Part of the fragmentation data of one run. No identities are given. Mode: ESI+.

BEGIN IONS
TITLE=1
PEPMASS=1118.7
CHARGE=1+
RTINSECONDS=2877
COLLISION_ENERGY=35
750.9 19
835.7 13
867.0 17
876.8 31
890.6 13
895.6 20
911.2 34
931.0 26
961.8 13
962.8 22
1008.4 40
1062.5 13
1075.6 15
1091.7 100
END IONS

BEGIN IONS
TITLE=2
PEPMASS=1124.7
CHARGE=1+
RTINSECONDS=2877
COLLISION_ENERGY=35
994.6 8
995.6 7
1065.7 100
1066.7 100
1096.7 4
1105.6 22
1106.6 24
END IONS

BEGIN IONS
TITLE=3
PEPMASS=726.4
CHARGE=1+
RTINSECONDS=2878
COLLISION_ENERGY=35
317.4 14
327.4 13
386.1 13
413.2 11
577.7 13
596.4 20
608.3 46
609.3 34
613.3 100
614.5 33
627.6 66
652.2 33
657.9 21
707.4 20
END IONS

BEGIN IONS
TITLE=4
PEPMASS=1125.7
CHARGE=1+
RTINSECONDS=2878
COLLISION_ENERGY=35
995.8 6
996.7 5
1066.6 100
1067.7 90
1106.7 23
1107.7 24
END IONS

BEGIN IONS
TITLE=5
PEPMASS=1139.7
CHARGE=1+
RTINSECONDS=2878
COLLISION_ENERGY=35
1081.6 100
1121.6 39
END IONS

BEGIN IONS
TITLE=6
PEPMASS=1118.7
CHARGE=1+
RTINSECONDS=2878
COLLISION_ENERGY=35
554.3 28
673.6 26
831.2 30
833.4 55
866.5 26
910.5 59
916.5 26
962.8 59
1008.5 100
1075.7 42
1089.9 35
1090.8 84
1091.8 95
1101.0 35
END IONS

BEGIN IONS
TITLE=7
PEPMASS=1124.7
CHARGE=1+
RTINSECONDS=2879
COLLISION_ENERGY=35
994.6 8
995.7 7
1065.7 100
1066.6 99
1105.7 22
1106.6 24
END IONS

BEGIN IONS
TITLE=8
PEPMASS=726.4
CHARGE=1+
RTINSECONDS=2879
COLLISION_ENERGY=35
514.5 16
596.3 22
597.2 17
608.3 80
609.3 79
612.7 23
613.4 100
614.4 9
627.5 76
628.5 16
694.5 10
698.4 9
707.4 31
708.4 11
END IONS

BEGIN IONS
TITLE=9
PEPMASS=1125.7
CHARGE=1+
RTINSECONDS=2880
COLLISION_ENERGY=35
995.7 7
996.7 5
1066.6 100
1067.6 77
1106.7 25
1107.8 19
END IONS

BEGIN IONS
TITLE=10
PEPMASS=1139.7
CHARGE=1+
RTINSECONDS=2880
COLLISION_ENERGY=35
1081.6 100
1121.6 40
END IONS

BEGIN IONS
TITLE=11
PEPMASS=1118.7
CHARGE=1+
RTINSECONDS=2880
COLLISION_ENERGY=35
496.7 39
876.8 59
877.4 41
930.6 32
948.7 50
962.7 100
987.4 36
992.6 30
1007.5 33
1008.8 44
1021.9 29
1075.7 40
1090.4 94
1092.1 60
END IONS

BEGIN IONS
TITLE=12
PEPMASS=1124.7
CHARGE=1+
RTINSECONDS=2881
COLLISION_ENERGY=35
994.6 7
995.7 7
1038.6 4
1065.7 93
1066.7 100
1105.6 20
1106.7 25
END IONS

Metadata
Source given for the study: Brassica oleracea var. capitata
Acquired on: LTQ-FT (Thermo Fisher Scientific)
Run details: cultivar: YR Seisyun; tissue: leaf; treatment: 0t compost; organism: Brassica oleracea var. capitata
Title: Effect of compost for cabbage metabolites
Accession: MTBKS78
